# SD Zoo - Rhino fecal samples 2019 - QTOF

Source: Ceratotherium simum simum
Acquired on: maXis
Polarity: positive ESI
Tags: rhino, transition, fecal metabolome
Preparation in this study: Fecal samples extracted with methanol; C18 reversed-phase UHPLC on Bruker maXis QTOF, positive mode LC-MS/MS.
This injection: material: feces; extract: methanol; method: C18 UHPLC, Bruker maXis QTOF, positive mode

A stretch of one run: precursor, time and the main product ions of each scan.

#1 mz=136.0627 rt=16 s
| m/z | rel. int. |
|---|---|
| 136.0622 | 38 |
| 120.0408 | 8 |
| 119.0366 | 100 |
| 118.9199 | 4 |
| 110.0353 | 18 |
| 109.0513 | 10 |
| 94.0419 | 5 |
| 92.0260 | 18 |

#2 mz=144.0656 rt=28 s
| m/z | rel. int. |
|---|---|
| 126.0382 | 18 |
| 114.0372 | 7 |
| 113.0302 | 100 |
| 112.0218 | 36 |
| 98.0623 | 11 |
| 84.0822 | 5 |
| 70.9944 | 4 |

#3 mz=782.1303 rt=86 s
| m/z | rel. int. |
|---|---|
| 622.0295 | 14 |
| 162.1104 | 6 |
| 161.1072 | 12 |
| 145.0840 | 5 |
| 144.0809 | 100 |

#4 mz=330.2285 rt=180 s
| m/z | rel. int. |
|---|---|
| 297.1128 | 18 |
| 279.1020 | 41 |
| 261.0922 | 7 |
| 255.1021 | 24 |
| 251.1071 | 11 |
| 251.0719 | 4 |
| 240.0783 | 5 |
| 237.0917 | 10 |
| 233.0966 | 5 |
| 227.1084 | 9 |
| 223.1124 | 4 |
| 213.0919 | 12 |
| 209.0987 | 10 |
| 205.0862 | 14 |
| 187.0764 | 39 |
| 179.0716 | 42 |
| 161.0604 | 38 |
| 159.0814 | 14 |
| 150.0625 | 4 |
| 149.0606 | 100 |
| 146.0765 | 6 |
| 145.0654 | 60 |
| 137.0615 | 6 |
| 133.0656 | 9 |
| 123.1171 | 5 |
| 123.0448 | 79 |
| 121.0649 | 9 |
| 116.1081 | 12 |

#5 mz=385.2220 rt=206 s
| m/z | rel. int. |
|---|---|
| 385.2211 | 100 |
| 383.2499 | 6 |
| 383.2060 | 52 |
| 369.2005 | 6 |
| 365.1984 | 11 |
| 302.1874 | 7 |
| 290.1798 | 6 |
| 290.1417 | 5 |
| 281.0900 | 9 |
| 268.1572 | 6 |
| 265.1008 | 6 |
| 254.1352 | 6 |
| 228.1335 | 6 |
| 202.1045 | 5 |
| 167.0691 | 6 |
| 165.0542 | 8 |
| 159.1180 | 6 |
| 159.0708 | 7 |
| 101.0620 | 6 |
| 98.0595 | 5 |

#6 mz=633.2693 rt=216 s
| m/z | rel. int. |
|---|---|
| 282.1212 | 20 |
| 281.1183 | 100 |
| 263.1059 | 10 |
| 205.0871 | 7 |
| 188.0814 | 4 |
| 187.0773 | 13 |
| 134.0683 | 4 |
| 133.0646 | 21 |
| 107.0506 | 8 |

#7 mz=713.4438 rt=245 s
| m/z | rel. int. |
|---|---|
| 385.1999 | 6 |
| 383.1760 | 6 |
| 370.2278 | 10 |
| 369.2241 | 51 |
| 368.2136 | 16 |
| 367.2099 | 100 |
| 365.1924 | 9 |

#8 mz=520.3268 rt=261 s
| m/z | rel. int. |
|---|---|
| 520.3284 | 100 |
| 518.3531 | 1 |
| 518.3139 | 1 |
| 517.3192 | 1 |
| 517.2808 | 1 |
| 502.3084 | 1 |
| 501.3265 | 1 |
| 477.1185 | 2 |
| 455.1912 | 1 |
| 421.2750 | 1 |
| 420.2796 | 3 |
| 417.0972 | 1 |
| 403.2681 | 2 |
| 402.2724 | 4 |
| 384.2627 | 3 |
| 367.1241 | 1 |
| 333.1938 | 1 |
| 301.0818 | 1 |
| 275.1987 | 2 |
| 267.1246 | 1 |
| 262.1381 | 1 |
| 251.1192 | 1 |
| 246.1506 | 1 |
| 232.1326 | 1 |
| 166.0896 | 2 |
| 149.0612 | 1 |
| 123.0804 | 1 |
| 101.0607 | 1 |

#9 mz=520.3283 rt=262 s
| m/z | rel. int. |
|---|---|
| 520.3278 | 100 |
| 518.3104 | 4 |
| 517.2856 | 3 |
| 502.3110 | 2 |
| 501.2741 | 2 |
| 477.1173 | 3 |
| 458.2382 | 2 |
| 421.2719 | 2 |
| 420.2762 | 8 |
| 403.2757 | 2 |
| 402.2619 | 6 |
| 385.2493 | 2 |
| 384.2566 | 4 |
| 326.1098 | 1 |
| 253.1183 | 2 |
| 234.1178 | 2 |
| 206.1201 | 2 |
| 195.1010 | 2 |
| 181.0869 | 1 |
| 162.1269 | 1 |
| 149.0953 | 2 |
| 147.1166 | 1 |
| 136.0634 | 2 |
| 130.0663 | 2 |
| 123.0443 | 2 |
| 111.0814 | 2 |
| 110.0711 | 1 |
| 101.0607 | 3 |

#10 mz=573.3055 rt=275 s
| m/z | rel. int. |
|---|---|
| 573.3073 | 31 |
| 571.3387 | 7 |
| 571.2866 | 9 |
| 570.3743 | 6 |
| 557.3024 | 10 |
| 556.3034 | 11 |
| 555.2993 | 29 |
| 390.2487 | 7 |
| 389.2446 | 8 |
| 339.0971 | 5 |
| 313.1175 | 8 |
| 311.1648 | 6 |
| 257.1892 | 6 |
| 256.1867 | 23 |
| 255.1849 | 100 |
| 254.1775 | 6 |
| 253.1492 | 6 |
| 251.1290 | 11 |
| 243.1842 | 19 |
| 241.1719 | 7 |
| 240.1586 | 5 |
| 239.1555 | 20 |
| 239.1236 | 7 |
| 225.1320 | 8 |
| 149.0967 | 5 |
| 137.0575 | 6 |
| 125.0657 | 6 |
| 123.0424 | 8 |

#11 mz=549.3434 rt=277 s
| m/z | rel. int. |
|---|---|
| 549.3449 | 33 |
| 547.3610 | 12 |
| 547.3190 | 4 |
| 427.2797 | 4 |
| 426.2723 | 10 |
| 425.2672 | 20 |
| 424.2581 | 12 |
| 301.1884 | 28 |
| 300.1836 | 100 |
| 299.1751 | 52 |

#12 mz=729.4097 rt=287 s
| m/z | rel. int. |
|---|---|
| 501.2575 | 5 |
| 500.2624 | 28 |
| 499.2585 | 100 |
| 323.1402 | 5 |
| 306.1310 | 7 |
| 305.1286 | 54 |
| 287.1173 | 18 |
| 269.1051 | 9 |

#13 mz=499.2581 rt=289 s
| m/z | rel. int. |
|---|---|
| 499.2588 | 17 |
| 497.2573 | 11 |
| 496.2816 | 5 |
| 479.2643 | 5 |
| 386.2723 | 4 |
| 323.1419 | 13 |
| 306.1315 | 15 |
| 305.1284 | 100 |
| 295.1608 | 5 |
| 287.1170 | 59 |
| 270.1073 | 4 |
| 269.1063 | 47 |
| 267.1167 | 4 |
| 251.0968 | 9 |
| 237.1125 | 8 |
| 221.1134 | 4 |
| 209.0859 | 4 |
| 195.0971 | 5 |
| 181.0856 | 7 |
| 149.1327 | 5 |
| 137.0589 | 4 |
| 123.0426 | 4 |
| 105.0726 | 4 |

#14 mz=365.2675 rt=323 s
| m/z | rel. int. |
|---|---|
| 365.2644 | 100 |
| 363.2638 | 5 |
| 237.1106 | 9 |
| 219.0955 | 7 |

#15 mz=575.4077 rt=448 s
| m/z | rel. int. |
|---|---|
| 575.4128 | 100 |
| 573.3888 | 2 |
| 535.2697 | 17 |
| 267.1239 | 3 |
| 223.0973 | 3 |
| 209.0815 | 3 |
| 191.0723 | 3 |
| 137.0592 | 2 |

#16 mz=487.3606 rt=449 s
| m/z | rel. int. |
|---|---|
| 487.3622 | 100 |
| 485.2570 | 3 |
| 223.0988 | 2 |
| 165.0509 | 3 |
| 137.0600 | 3 |
| 113.0937 | 2 |
| 99.0457 | 3 |

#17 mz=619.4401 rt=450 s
| m/z | rel. int. |
|---|---|
| 619.4391 | 45 |
| 558.0168 | 33 |
| 541.0087 | 13 |
| 540.0068 | 100 |
| 477.9903 | 37 |
| 475.9920 | 22 |
| 455.9931 | 20 |
| 415.9710 | 11 |
| 413.9775 | 19 |
| 395.9662 | 4 |
| 393.9726 | 23 |
| 353.9546 | 8 |
| 351.9610 | 4 |
| 331.9520 | 9 |
| 289.9441 | 9 |
| 287.9477 | 4 |
| 274.9308 | 5 |
| 248.9190 | 5 |
| 245.9418 | 4 |

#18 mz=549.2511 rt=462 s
| m/z | rel. int. |
|---|---|
| 549.2508 | 100 |
| 546.4918 | 5 |
| 535.2736 | 7 |
| 522.2539 | 15 |
| 521.2532 | 23 |
| 493.2820 | 6 |
| 493.2580 | 5 |
| 491.2473 | 5 |
| 479.2453 | 6 |
| 478.2391 | 16 |
| 449.2366 | 5 |
| 435.2419 | 5 |
| 375.1759 | 10 |
| 295.1615 | 8 |
| 269.1376 | 6 |
| 223.0948 | 6 |
| 197.0793 | 5 |
| 196.8667 | 5 |
| 137.0640 | 7 |
| 132.9875 | 5 |
| 123.0441 | 5 |

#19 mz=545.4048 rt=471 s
| m/z | rel. int. |
|---|---|
| 545.4037 | 100 |
| 269.1342 | 3 |
| 211.0958 | 5 |
| 178.0933 | 3 |
| 123.1174 | 3 |
| 97.0660 | 3 |

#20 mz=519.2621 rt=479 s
| m/z | rel. int. |
|---|---|
| 519.2622 | 100 |
| 517.3665 | 4 |
| 459.3333 | 2 |
| 363.1751 | 12 |
| 307.1111 | 4 |
| 295.1541 | 3 |
| 251.1277 | 3 |
| 251.0471 | 3 |
| 123.0837 | 4 |

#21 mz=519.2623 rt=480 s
| m/z | rel. int. |
|---|---|
| 519.2621 | 100 |
| 517.3661 | 5 |
| 462.2410 | 3 |
| 461.3628 | 4 |
| 363.1731 | 10 |
| 307.1104 | 8 |
| 295.1516 | 6 |
| 255.1162 | 5 |
| 251.0480 | 5 |
| 123.0412 | 3 |
| 107.0854 | 3 |

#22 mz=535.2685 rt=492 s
| m/z | rel. int. |
|---|---|
| 535.2727 | 100 |
| 507.2767 | 5 |
| 477.2639 | 4 |
| 476.2523 | 3 |
| 464.2911 | 3 |
| 463.2948 | 7 |
| 363.1754 | 5 |
| 307.1162 | 5 |
| 237.1074 | 4 |
| 209.0777 | 4 |
| 163.0795 | 3 |
| 137.0580 | 4 |
| 123.0426 | 5 |

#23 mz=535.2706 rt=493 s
| m/z | rel. int. |
|---|---|
| 535.2715 | 100 |
| 533.3624 | 2 |
| 520.2568 | 2 |
| 508.2903 | 2 |
| 507.2705 | 4 |
| 477.2553 | 4 |
| 476.2679 | 4 |
| 463.2855 | 6 |
| 447.2113 | 2 |
| 333.1714 | 2 |
| 295.1171 | 2 |
| 293.1362 | 2 |
| 181.0836 | 3 |
| 179.0688 | 2 |
| 123.0423 | 2 |

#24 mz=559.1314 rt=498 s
| m/z | rel. int. |
|---|---|
| 559.1307 | 100 |
| 557.3651 | 6 |
| 501.3867 | 5 |
| 383.1968 | 4 |
| 369.1820 | 4 |
| 357.0614 | 5 |
| 355.0738 | 3 |
| 329.1571 | 5 |
| 301.2138 | 5 |
| 299.0587 | 3 |
| 296.1544 | 4 |
| 295.1537 | 7 |
| 265.1400 | 4 |
| 255.1242 | 5 |
| 227.0313 | 6 |
| 225.0445 | 3 |
| 223.0626 | 5 |
| 197.0816 | 4 |
| 195.1032 | 6 |
| 181.0851 | 3 |
| 179.0696 | 4 |
| 165.0892 | 4 |
| 137.0994 | 4 |
| 127.0379 | 4 |
| 123.0826 | 4 |
| 123.0405 | 9 |

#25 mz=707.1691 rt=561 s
| m/z | rel. int. |
|---|---|
| 707.1677 | 100 |
| 705.4966 | 2 |
| 403.2007 | 2 |
| 397.1845 | 2 |
| 385.1891 | 2 |
| 371.1111 | 2 |
| 358.0683 | 2 |
| 356.0702 | 2 |
| 351.1781 | 2 |
| 349.1997 | 3 |
| 323.1486 | 2 |
| 299.0688 | 2 |
| 283.1171 | 2 |
| 279.1601 | 2 |
| 277.1466 | 2 |
| 271.1155 | 2 |
| 249.1088 | 3 |
| 239.1265 | 2 |
| 237.1134 | 3 |
| 235.1293 | 2 |
| 197.0791 | 2 |
| 195.0961 | 2 |
| 184.8930 | 4 |
| 181.0847 | 2 |
| 179.0649 | 3 |
| 137.0585 | 3 |
| 124.0861 | 3 |
| 123.0431 | 3 |

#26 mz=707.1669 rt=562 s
| m/z | rel. int. |
|---|---|
| 707.1677 | 100 |
| 705.3735 | 1 |
| 704.5410 | 1 |
| 439.2290 | 1 |
| 430.0950 | 2 |
| 369.1909 | 1 |
| 367.1752 | 1 |
| 361.0387 | 2 |
| 359.0299 | 2 |
| 358.0711 | 2 |
| 357.0636 | 3 |
| 356.0682 | 2 |
| 355.0691 | 3 |
| 329.1580 | 2 |
| 301.0664 | 2 |
| 293.1324 | 2 |
| 255.1212 | 2 |
| 225.0551 | 2 |
| 223.0923 | 1 |
| 223.0636 | 2 |
| 211.0945 | 1 |
| 197.0791 | 3 |
| 193.0833 | 2 |
| 181.0853 | 2 |
| 179.0678 | 1 |
| 138.0628 | 1 |
| 137.0592 | 2 |
| 123.0433 | 2 |

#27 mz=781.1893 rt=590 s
| m/z | rel. int. |
|---|---|
| 781.1863 | 100 |
| 779.4118 | 3 |
| 425.2164 | 3 |
| 421.2256 | 4 |
| 393.2215 | 2 |
| 381.1869 | 4 |
| 369.1915 | 3 |
| 367.1718 | 3 |
| 359.0294 | 3 |
| 358.0665 | 3 |
| 356.0780 | 3 |
| 351.1791 | 3 |
| 349.1653 | 3 |
| 341.1499 | 3 |
| 323.1471 | 2 |
| 285.0067 | 4 |
| 281.1424 | 3 |
| 251.1258 | 3 |
| 237.1122 | 6 |
| 225.0679 | 3 |
| 223.0941 | 3 |
| 211.0984 | 4 |
| 209.0802 | 2 |
| 197.0788 | 7 |
| 195.0977 | 4 |
| 193.0835 | 3 |
| 137.0567 | 8 |
| 123.0392 | 2 |

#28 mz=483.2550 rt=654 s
| m/z | rel. int. |
|---|---|
| 483.2583 | 43 |
| 481.2719 | 27 |
| 423.2312 | 14 |
| 353.1964 | 17 |
| 351.1763 | 28 |
| 309.1651 | 14 |
| 309.1323 | 16 |
| 295.1504 | 45 |
| 293.1344 | 20 |
| 279.1209 | 12 |
| 253.1409 | 17 |
| 253.1028 | 15 |
| 251.1234 | 26 |
| 251.0867 | 15 |
| 249.1124 | 15 |
| 237.1110 | 100 |
| 235.1290 | 27 |
| 223.0934 | 27 |
| 221.1163 | 13 |
| 209.0793 | 29 |
| 197.0785 | 28 |
| 195.1004 | 36 |
| 181.0836 | 25 |
| 179.1056 | 21 |
| 179.0675 | 31 |
| 165.0523 | 12 |
| 163.0756 | 13 |
| 123.0415 | 50 |

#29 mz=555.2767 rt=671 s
| m/z | rel. int. |
|---|---|
| 555.2769 | 20 |
| 553.2740 | 40 |
| 552.6298 | 21 |
| 351.1807 | 21 |
| 325.1612 | 21 |
| 323.1485 | 22 |
| 311.1466 | 35 |
| 309.1662 | 19 |
| 309.1292 | 38 |
| 295.1507 | 52 |
| 277.1402 | 21 |
| 253.1066 | 22 |
| 251.1273 | 42 |
| 237.1101 | 100 |
| 235.1330 | 37 |
| 223.0953 | 19 |
| 216.9234 | 26 |
| 211.0946 | 25 |
| 209.0771 | 34 |
| 197.0787 | 37 |
| 195.1001 | 51 |
| 193.0843 | 26 |
| 181.0857 | 53 |
| 179.0685 | 38 |
| 158.9657 | 34 |
| 137.0576 | 45 |
| 123.0418 | 52 |
| 121.0622 | 19 |

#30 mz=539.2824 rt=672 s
| m/z | rel. int. |
|---|---|
| 537.2697 | 5 |
| 351.1780 | 5 |
| 311.1440 | 4 |
| 299.3065 | 20 |
| 295.1525 | 7 |
| 293.1360 | 5 |
| 283.2833 | 19 |
| 282.2804 | 100 |
| 281.2966 | 12 |
| 237.1117 | 8 |
| 235.1332 | 5 |
| 223.0947 | 6 |
| 195.0995 | 4 |
| 193.0847 | 7 |
| 181.0840 | 5 |
| 179.0686 | 5 |
| 123.0422 | 11 |

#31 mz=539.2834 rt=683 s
| m/z | rel. int. |
|---|---|
| 537.3037 | 12 |
| 537.2585 | 10 |
| 351.1807 | 12 |
| 311.1477 | 6 |
| 309.1331 | 8 |
| 307.1525 | 7 |
| 299.3046 | 18 |
| 295.1522 | 16 |
| 293.1367 | 10 |
| 283.2842 | 22 |
| 282.2808 | 100 |
| 281.2932 | 15 |
| 267.1211 | 8 |
| 251.1251 | 12 |
| 249.1088 | 7 |
| 237.1101 | 27 |
| 235.1284 | 7 |
| 223.0954 | 10 |
| 197.0801 | 6 |
| 195.1000 | 14 |
| 181.0835 | 18 |
| 179.1047 | 7 |
| 179.0683 | 8 |
| 177.0880 | 9 |
| 165.0547 | 7 |
| 137.0573 | 11 |
| 123.0427 | 19 |
| 90.9776 | 6 |

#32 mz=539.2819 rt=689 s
| m/z | rel. int. |
|---|---|
| 539.2803 | 21 |
| 537.2850 | 34 |
| 351.1814 | 19 |
| 349.2003 | 23 |
| 309.1687 | 16 |
| 299.3067 | 22 |
| 295.1506 | 33 |
| 283.2827 | 21 |
| 282.2785 | 100 |
| 281.2969 | 17 |
| 269.1354 | 14 |
| 267.1206 | 11 |
| 253.1414 | 15 |
| 251.1257 | 41 |
| 237.1078 | 43 |
| 235.1316 | 21 |
| 223.0932 | 21 |
| 221.1165 | 18 |
| 209.0795 | 18 |
| 207.0962 | 12 |
| 195.0997 | 39 |
| 193.0844 | 25 |
| 181.0846 | 37 |
| 179.0680 | 19 |
| 177.0900 | 11 |
| 158.9632 | 12 |
| 137.0576 | 26 |
| 123.0414 | 43 |

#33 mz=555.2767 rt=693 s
| m/z | rel. int. |
|---|---|
| 555.2764 | 33 |
| 553.2962 | 46 |
| 552.6324 | 44 |
| 323.1495 | 24 |
| 311.1528 | 21 |
| 309.1683 | 21 |
| 296.1582 | 21 |
| 295.1494 | 61 |
| 295.1186 | 22 |
| 293.1307 | 21 |
| 283.1159 | 29 |
| 251.1283 | 40 |
| 237.1096 | 90 |
| 226.9503 | 29 |
| 223.0953 | 38 |
| 211.0930 | 33 |
| 209.0801 | 45 |
| 197.0823 | 29 |
| 195.1011 | 47 |
| 193.0854 | 20 |
| 181.0835 | 78 |
| 179.0711 | 31 |
| 177.0906 | 20 |
| 175.0331 | 20 |
| 163.0720 | 24 |
| 158.9655 | 48 |
| 137.0593 | 32 |
| 123.0422 | 100 |

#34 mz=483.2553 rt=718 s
| m/z | rel. int. |
|---|---|
| 483.2523 | 31 |
| 481.2447 | 38 |
| 353.1965 | 14 |
| 351.1814 | 32 |
| 309.1666 | 18 |
| 309.1371 | 14 |
| 295.1508 | 42 |
| 293.1359 | 20 |
| 267.1185 | 20 |
| 253.1414 | 17 |
| 253.1058 | 15 |
| 251.1273 | 26 |
| 249.1112 | 25 |
| 237.1095 | 100 |
| 235.1279 | 29 |
| 223.0952 | 28 |
| 221.1148 | 17 |
| 211.0968 | 24 |
| 209.0789 | 18 |
| 197.0794 | 19 |
| 195.0984 | 36 |
| 193.0843 | 31 |
| 181.0850 | 63 |
| 179.0696 | 36 |
| 177.0882 | 29 |
| 163.0746 | 22 |
| 137.0579 | 20 |
| 123.0417 | 61 |
